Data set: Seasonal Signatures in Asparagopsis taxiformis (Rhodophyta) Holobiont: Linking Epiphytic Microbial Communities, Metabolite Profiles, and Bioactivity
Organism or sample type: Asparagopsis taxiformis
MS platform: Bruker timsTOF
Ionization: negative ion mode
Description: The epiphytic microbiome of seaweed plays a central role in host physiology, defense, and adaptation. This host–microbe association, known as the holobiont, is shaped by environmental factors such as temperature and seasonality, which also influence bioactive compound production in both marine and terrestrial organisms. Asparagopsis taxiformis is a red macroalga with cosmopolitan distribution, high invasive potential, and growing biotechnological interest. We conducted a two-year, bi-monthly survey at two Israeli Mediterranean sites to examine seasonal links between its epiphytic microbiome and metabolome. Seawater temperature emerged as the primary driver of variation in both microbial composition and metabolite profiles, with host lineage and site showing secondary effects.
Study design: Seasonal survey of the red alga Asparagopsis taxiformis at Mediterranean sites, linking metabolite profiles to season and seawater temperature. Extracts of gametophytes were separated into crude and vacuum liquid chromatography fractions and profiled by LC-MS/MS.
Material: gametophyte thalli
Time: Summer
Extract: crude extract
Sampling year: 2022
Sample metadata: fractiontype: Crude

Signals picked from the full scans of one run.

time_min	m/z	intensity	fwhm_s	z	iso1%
8.07	623.3213	4.6e3	5	-	-
8.09	793.3598	3.4e3	5	-	-
8.09	367.1625	2.0e3	28	-	-
8.09	443.3016	1.9e3	6	-	-
8.09	787.2917	1.4e3	4	-	-
8.11	250.1452	4.2e3	5	-	-
8.11	419.1518	1.6e3	20	-	-
8.13	797.4545	1.8e3	4	-	-
8.13	265.2180	1.7e3	4	-	-
8.14	857.4749	3.5e3	4	-	-
8.14	367.2151	2.3e3	10	-	-
8.18	517.3385	1.5e3	9	-	-
8.20	405.0015	5.1e3	5	-	-
8.20	461.3307	3.2e3	8	-	-
8.20	620.5020	2.5e3	7	-	-
8.20	877.4801	2.3e3	6	-	-
8.20	628.4934	1.9e3	9	-	-
8.20	903.5111	1.8e3	22	-	-
8.22	669.3857	2.1e3	12	-	-
8.24	666.0595	3.6e3	5	-	-
8.24	307.2275	3.1e3	5	-	-
8.24	770.8865	1.6e3	5	-	-
8.26	506.3250	4.9e3	10	-	-
8.26	456.2740	4.2e3	5	-	-
8.26	799.4307	2.1e3	5	-	-
8.26	221.1547	1.6e3	8	-	-
8.31	583.5134	3.1e3	10	-	-
8.31	354.2253	3.0e3	6	-	-
8.31	463.0907	1.8e3	7	-	-
8.33	443.1416	2.4e3	43	-	-
8.33	559.4224	1.8e3	7	-	-
8.36	433.3323	2.3e3	6	-	-
8.40	456.2293	5.5e3	7	2	46
8.40	438.8193	3.5e3	5	-	-
8.40	547.3170	2.6e3	12	-	-
8.40	523.2719	2.0e3	7	-	-
8.40	302.2200	1.8e3	5	-	-
8.42	259.2433	4.3e3	5	-	-
8.42	511.3221	2.3e3	13	-	-
8.42	533.3012	2.1e3	9	-	-
8.42	543.2911	1.9e3	12	-	-
8.42	501.2898	1.5e3	7	-	-
8.45	431.6880	3.0e3	5	-	-
8.47	475.3462	4.2e3	7	-	-
8.47	723.4725	3.8e3	5	-	-
8.47	571.5126	3.8e3	8	-	-
8.47	547.4216	2.4e3	7	-	-
8.49	689.4481	2.4e3	5	-	-
8.51	662.9378	5.1e3	12	-	-
8.51	297.2439	2.6e3	69	-	-
8.51	706.8878	2.4e3	12	-	-
8.51	752.8770	1.8e3	9	-	-
8.51	345.2830	1.5e3	61	-	-
8.54	463.2883	4.0e3	5	-	-
8.54	664.9366	1.8e3	7	-	-
8.56	507.3718	4.1e3	5	-	-
8.56	589.3583	3.8e3	5	-	-
8.56	635.3657	1.9e3	9	-	-
8.56	718.9314	1.2e3	6	-	-
8.58	677.3668	5.0e3	7	1	38
8.58	433.3319	3.5e3	6	-	-
8.58	343.2676	2.7e3	95	-	-
8.58	525.3431	2.4e3	29	-	-
8.58	239.2018	1.7e3	5	-	-
8.60	489.3611	1.8e3	5	-	-
8.62	427.3793	2.5e3	5	-	-
8.62	435.3144	2.3e3	5	-	-
8.62	951.4013	2.0e3	15	-	-
8.64	545.3875	1.9e3	6	-	-
8.64	824.8094	1.8e3	5	-	-
8.64	790.8314	1.7e3	5	-	-
8.64	953.4121	1.3e3	9	-	-
8.66	786.8372	4.7e3	7	-	-
8.66	788.8341	4.6e3	7	-	-
8.66	431.3166	2.5e3	8	-	-
8.66	329.2494	2.2e3	6	-	-
8.66	822.8144	1.6e3	5	-	-
8.68	439.3063	5.4e3	12	1	40
8.68	649.1274	4.6e3	5	-	-
8.68	764.9215	2.4e3	19	-	-
8.68	365.2185	2.0e3	53	-	-
8.68	675.3955	1.5e3	7	-	-
8.68	800.8976	1.4e3	14	-	-
8.70	361.2756	1.3e3	7	-	-
8.75	568.3984	3.8e3	10	-	-
8.75	503.0802	2.6e3	20	-	-
8.75	467.1036	2.5e3	8	-	-
8.75	640.3034	1.7e3	34	-	-
8.78	351.2032	5.2e3	30	-	-
8.78	501.0829	4.4e3	12	-	-
8.81	341.2695	4.5e3	7	-	-
8.81	196.8429	1.7e3	21	-	-
8.84	709.4194	4.9e3	7	-	-
8.84	428.3382	4.9e3	8	-	-
8.84	350.3065	3.0e3	15	-	-
8.84	403.2883	1.5e3	34	-	-
8.84	452.2945	1.2e3	11	-	-
8.86	672.2928	3.9e3	22	-	-
8.86	476.2761	1.3e3	17	-	-
8.89	887.4379	5.1e3	10	1	51
8.89	701.4118	4.3e3	10	1	44
8.89	429.3383	2.6e3	12	-	-
8.89	672.4880	2.6e3	23	-	-
8.92	662.9564	5.5e3	14	1	25
8.92	467.2321	3.9e3	71	1	40
8.92	658.2771	3.3e3	23	-	-
8.92	781.4672	2.7e3	22	-	-
8.92	857.5003	2.6e3	31	-	-
8.92	439.1715	2.5e3	9	-	-
8.92	697.4085	2.1e3	7	-	-
8.92	522.3873	2.0e3	17	-	-
8.92	655.4069	2.0e3	7	-	-
8.92	754.8922	1.9e3	8	-	-
8.92	666.9510	1.8e3	14	-	-
8.95	637.3365	4.8e3	10	-	-
8.95	621.4044	4.0e3	9	-	-
8.95	337.2366	3.6e3	7	-	-
8.95	898.8163	3.4e3	7	-	-
8.95	697.3580	2.1e3	9	-	-
8.95	495.3190	1.9e3	11	-	-
8.95	688.3154	1.7e3	27	-	-
8.95	783.4797	1.6e3	14	-	-
8.98	355.3220	3.1e3	20	-	-
8.98	702.3298	1.4e3	19	-	-
9.01	686.5026	4.2e3	9	-	-
9.01	711.4222	3.2e3	9	-	-
9.01	425.1855	1.9e3	38	-	-
9.01	861.3913	1.9e3	13	-	-
9.04	236.9161	1.9e3	33	-	-
9.04	487.1923	1.5e3	40	-	-
9.04	170.8450	1.1e3	16	-	-
9.07	411.1699	3.3e3	39	-	-
9.07	939.4235	1.4e3	16	-	-
9.10	218.8311	3.4e3	186	-	-
9.10	863.3966	2.1e3	22	-	-
9.13	588.4307	5.4e3	9	-	-
9.13	755.6409	3.9e3	7	1	60
9.13	410.2663	2.9e3	51	-	-
9.13	587.4538	2.7e3	7	-	-
9.13	923.3026	1.8e3	9	-	-
9.16	689.3679	4.9e3	7	-	-
9.16	331.0570	4.9e3	7	-	-
9.16	701.4254	4.8e3	6	-	-
9.16	656.9908	3.4e3	13	-	-
9.16	621.0138	3.0e3	7	-	-
9.16	689.5235	2.1e3	7	-	-
9.16	658.9881	2.1e3	7	-	-
9.16	238.9122	1.3e3	33	-	-
9.22	547.4214	2.5e3	20	-	-
9.22	489.1892	1.6e3	50	-	-
9.26	569.1311	4.7e3	9	-	-
9.26	122.9696	4.3e3	52	-	-
9.26	571.1298	1.8e3	8	-	-
9.26	783.4820	1.4e3	8	-	-
9.29	743.6404	1.4e3	11	-	-
9.32	820.8614	5.6e3	8	-	-
9.32	828.8929	2.1e3	9	-	-
9.32	365.2650	1.3e3	19	-	-
9.35	596.4359	4.9e3	8	-	-
9.35	686.5041	4.8e3	8	1	47
9.35	214.8351	3.0e3	185	-	-
9.35	441.2629	3.0e3	34	-	-
9.35	447.2377	1.7e3	31	-	-
9.35	196.8429	1.4e3	24	-	-
9.38	574.4502	4.3e3	8	1	46
9.38	345.2833	1.5e3	21	-	-
9.44	665.4401	5.5e3	9	-	-
9.44	618.4424	4.2e3	13	-	-
9.44	282.2808	2.0e3	9	-	-
9.44	221.1549	1.8e3	81	-	-
9.44	236.1055	1.4e3	120	-	-
9.48	623.0296	4.5e3	8	-	-
9.48	659.0055	3.8e3	8	-	-
9.48	186.9265	3.1e3	13	-	-
9.51	999.3333	2.9e3	8	-	-
9.54	297.2799	3.9e3	32	-	-
9.54	652.2869	2.3e3	9	-	-
9.54	598.4510	2.0e3	9	-	-
9.57	720.2943	3.2e3	13	-	-
9.60	766.3192	5.6e3	9	2	101
9.60	766.9890	4.5e3	7	-	-
9.60	765.9319	4.5e3	7	-	-
9.60	766.9559	4.4e3	7	-	-
9.60	603.4306	2.6e3	11	-	-
9.60	704.4693	2.1e3	9	-	-
9.60	865.4032	1.8e3	7	-	-
9.60	328.2860	1.8e3	11	-	-
9.63	395.3171	4.3e3	7	-	-
9.63	614.4456	2.5e3	7	-	-
9.66	867.4668	1.9e3	9	-	-
9.66	653.4289	1.8e3	13	-	-
9.66	759.6179	1.5e3	7	-	-
9.69	927.3440	4.4e3	11	-	-
9.69	625.5601	4.0e3	15	-	-
9.69	679.4508	1.3e3	13	-	-
9.72	476.2762	5.3e3	19	1	28
9.72	651.4956	4.9e3	9	-	-
9.72	223.0287	3.6e3	8	-	-
9.72	741.4510	1.8e3	24	-	-
9.72	687.4740	1.6e3	8	-	-
9.75	817.5133	5.4e3	8	-	-
9.75	556.3008	4.5e3	17	1	34
9.75	680.3182	4.4e3	19	1	35
9.75	391.0215	3.7e3	17	-	-
9.75	666.3028	2.8e3	20	-	-
9.75	369.3013	2.2e3	11	-	-
9.75	345.0160	1.8e3	13	-	-
9.75	677.2825	1.5e3	13	-	-
9.79	496.2825	5.5e3	17	1	30
9.79	332.2967	3.7e3	17	-	-
9.79	405.0369	3.4e3	17	-	-
9.79	555.2671	3.4e3	83	1	49
9.79	305.0039	2.2e3	13	-	-
9.79	536.2948	2.1e3	13	-	-
9.79	282.2806	1.9e3	41	-	-
9.79	679.2764	1.2e3	11	-	-
9.82	612.2727	3.1e3	9	-	-
9.82	228.8330	1.9e3	136	-	-
9.82	705.5798	1.9e3	39	-	-
9.82	678.2770	1.6e3	11	3	86
9.85	639.4949	4.1e3	7	-	-
9.85	929.3542	4.0e3	17	1	46
9.85	488.2579	3.6e3	11	-	-
9.85	473.2823	2.9e3	21	-	-
9.85	805.5115	1.7e3	7	-	-
9.85	642.4771	1.5e3	9	-	-
9.85	384.3573	1.5e3	11	-	-
9.88	479.3743	5.6e3	11	-	-
9.88	140.9379	3.5e3	26	-	-
9.91	812.4006	3.4e3	11	-	-
9.91	435.2971	1.8e3	85	-	-
9.94	138.9399	2.9e3	47	-	-
9.94	421.2813	1.8e3	88	-	-
9.94	688.2665	1.6e3	19	-	-
9.94	199.1704	1.1e3	9	-	-
9.97	715.5009	3.9e3	9	-	-
10.00	480.9533	3.3e3	11	-	-
10.00	692.2633	2.9e3	9	-	-
10.04	239.0609	2.9e3	9	-	-
10.07	845.5460	4.9e3	8	-	-
10.07	827.4952	4.0e3	8	-	-
10.07	367.3583	3.7e3	26	-	-
10.07	226.8323	1.9e3	113	-	-
10.07	833.3277	1.3e3	26	-	-
10.10	589.4519	3.6e3	9	-	-
10.10	702.3040	3.1e3	17	1	45
10.10	523.3932	3.0e3	123	-	-
10.10	716.3189	1.2e3	9	-	-
10.13	162.9826	5.2e3	8	-	-
10.13	653.5109	3.8e3	11	-	-
10.13	313.0789	3.2e3	8	-	-
10.13	481.3029	2.3e3	137	-	-
10.13	221.1547	1.6e3	45	-	-
10.13	526.3127	1.6e3	74	-	-
10.16	679.3976	4.1e3	8	-	-
10.16	832.3240	3.7e3	38	-	-
10.16	328.2858	3.7e3	11	-	-
10.16	550.4480	2.0e3	15	-	-
10.16	238.9122	1.7e3	26	-	-
10.19	818.3082	2.6e3	36	-	-
10.19	815.5448	2.3e3	23	-	-
10.19	734.3109	2.2e3	8	-	-
10.19	714.3044	1.5e3	17	-	-
10.22	335.2962	5.4e3	8	-	-
10.22	825.5721	4.4e3	21	1	40
10.22	643.4608	2.5e3	13	-	-
10.22	707.4869	2.4e3	9	-	-
10.22	489.3813	1.5e3	45	-	-
10.22	817.5433	1.3e3	9	-	-
10.26	367.2620	1.8e3	38	-	-
10.26	129.0555	1.3e3	13	-	-
10.29	723.4548	5.0e3	117	-	-
10.29	311.2958	3.6e3	8	-	-
10.29	391.0214	2.2e3	26	-	-
10.29	755.5646	2.2e3	21	-	-
10.29	696.5238	1.9e3	8	-	-
10.32	697.4070	4.8e3	8	1	51
10.32	771.5169	3.6e3	13	-	-
10.32	631.4613	3.2e3	15	-	-
10.32	611.4897	2.8e3	34	1	41
10.32	496.2819	2.8e3	17	-	-
10.32	405.0371	2.5e3	15	-	-
10.32	359.0148	2.3e3	11	-	-
10.32	804.4990	2.2e3	30	-	-
10.32	556.3027	1.6e3	8	-	-
10.32	689.3171	1.5e3	30	-	-
10.32	887.4452	1.3e3	13	-	-
10.35	525.3107	4.0e3	124	-	-
10.35	626.5087	2.5e3	34	-	-
10.35	677.2803	1.9e3	19	-	-
10.35	678.2789	1.7e3	21	-	-
10.35	744.4698	1.3e3	19	-	-
10.38	581.3583	5.3e3	120	-	-
10.38	755.5289	3.4e3	51	1	53
10.38	733.5021	3.0e3	17	-	-
10.38	688.8882	1.1e3	13	-	-
10.41	365.2653	5.3e3	38	-	-
10.41	681.4119	2.1e3	11	-	-
10.41	352.2051	1.6e3	58	-	-
10.41	1046.5209	1.4e3	11	-	-
10.41	773.5353	1.2e3	13	-	-
10.41	688.8357	1.1e3	21	-	-
10.41	889.4492	1.1e3	11	-	-
10.44	392.3120	3.2e3	62	-	-
10.44	779.5000	2.9e3	19	-	-
10.44	843.5018	2.6e3	19	-	-
10.44	867.5446	1.9e3	53	-	-
10.44	287.2232	1.6e3	15	-	-
10.44	688.4820	1.5e3	8	-	-
10.44	429.2132	1.3e3	21	-	-
10.44	688.8588	1.2e3	21	-	-
10.48	873.5753	5.4e3	8	-	-
10.48	815.4944	5.3e3	8	-	-
10.48	807.5258	4.6e3	23	1	52
10.48	724.4567	2.9e3	124	-	-
10.48	853.5309	2.3e3	25	-	-
10.48	129.0558	1.4e3	40	-	-
10.48	688.3839	1.1e3	13	-	-
10.51	760.6203	1.5e3	34	-	-
10.51	121.0296	1.4e3	19	-	-
10.51	688.4171	1.3e3	21	2	109
10.51	842.4915	1.1e3	15	-	-
10.54	743.4639	2.7e3	64	-	-
10.54	474.3302	1.9e3	36	-	-
10.54	581.5169	1.6e3	13	-	-
10.54	689.1970	1.3e3	17	-	-
10.54	689.4969	1.3e3	19	-	-
10.54	523.3359	1.3e3	42	-	-
10.54	688.3600	1.2e3	23	-	-
10.57	664.4903	5.1e3	119	-	-
10.57	851.5523	3.3e3	26	1	55
10.57	837.5355	2.9e3	25	1	59
10.57	345.2834	2.9e3	34	-	-
10.57	791.5304	2.9e3	23	-	-
10.57	827.5069	2.3e3	25	-	-
10.57	421.1488	1.8e3	40	-	-
10.57	199.1706	1.7e3	71	-	-
10.57	840.4823	1.7e3	45	-	-
10.57	801.5721	1.6e3	17	-	-
10.57	688.4578	1.4e3	45	-	-
10.57	294.1796	1.3e3	21	-	-
10.57	688.9836	1.2e3	19	-	-
10.57	489.3802	1.2e3	9	-	-
10.57	688.9280	1.1e3	11	-	-
10.60	679.3973	3.2e3	9	-	-
10.60	850.5068	1.6e3	36	-	-
10.63	721.2987	4.9e3	9	-	-
10.63	805.5194	4.0e3	13	1	54
10.63	710.2646	4.0e3	17	-	-
10.63	411.2901	2.3e3	9	-	-
10.63	688.4933	1.7e3	9	-	-
10.63	433.2634	1.7e3	86	-	-
10.63	553.3119	1.2e3	72	-	-
10.67	869.4736	5.4e3	11	1	54
10.67	282.2807	4.9e3	15	-	-
10.67	849.5357	3.9e3	8	-	-
10.67	403.3249	3.6e3	104	-	-
10.67	665.4902	2.8e3	113	-	-
10.67	726.2600	2.7e3	17	-	-
10.67	363.1850	2.7e3	128	-	-
10.67	491.3230	2.1e3	43	-	-
10.67	660.5337	1.3e3	15	-	-
10.70	729.4336	3.3e3	9	-	-
10.70	624.5568	2.5e3	17	-	-
10.70	443.1417	2.3e3	102	-	-
10.70	653.5585	2.1e3	9	-	-
10.70	864.5209	1.6e3	32	-	-
10.73	383.3533	5.5e3	125	-	-
10.73	590.3392	4.4e3	65	1	42
10.73	909.3895	4.3e3	9	-	-
10.73	501.4171	4.2e3	74	1	42
10.73	711.4228	2.8e3	13	-	-
10.73	667.5743	2.5e3	11	-	-
10.73	585.3601	2.3e3	81	-	-
10.73	731.4377	2.0e3	64	-	-
10.73	746.3466	1.8e3	21	-	-
10.73	691.5222	1.5e3	59	-	-
10.73	487.3656	1.5e3	49	-	-
10.73	702.4487	1.4e3	13	-	-
10.73	866.5353	1.3e3	11	-	-
10.76	737.4696	4.9e3	52	1	50
10.76	719.5511	3.9e3	33	1	58
10.76	341.0049	2.9e3	15	-	-
10.76	717.5732	2.6e3	48	-	-
10.76	692.2769	2.1e3	8	-	-
10.76	198.8400	2.0e3	31	-	-
10.76	487.2689	1.8e3	65	-	-
10.76	421.2814	1.6e3	24	-	-
10.76	645.5763	1.5e3	41	-	-
10.76	606.4479	1.4e3	37	-	-
10.79	578.2692	4.6e3	15	1	36
10.79	561.4380	4.1e3	48	1	46
10.79	638.2871	3.5e3	15	-	-
10.79	718.5738	2.4e3	21	-	-
10.79	613.3296	1.9e3	67	-	-
10.79	839.4975	1.9e3	49	-	-
10.79	1173.7605	1.8e3	9	-	-
10.79	719.6159	1.8e3	13	-	-
10.79	907.4610	1.7e3	8	-	-
10.79	719.8554	1.6e3	9	-	-
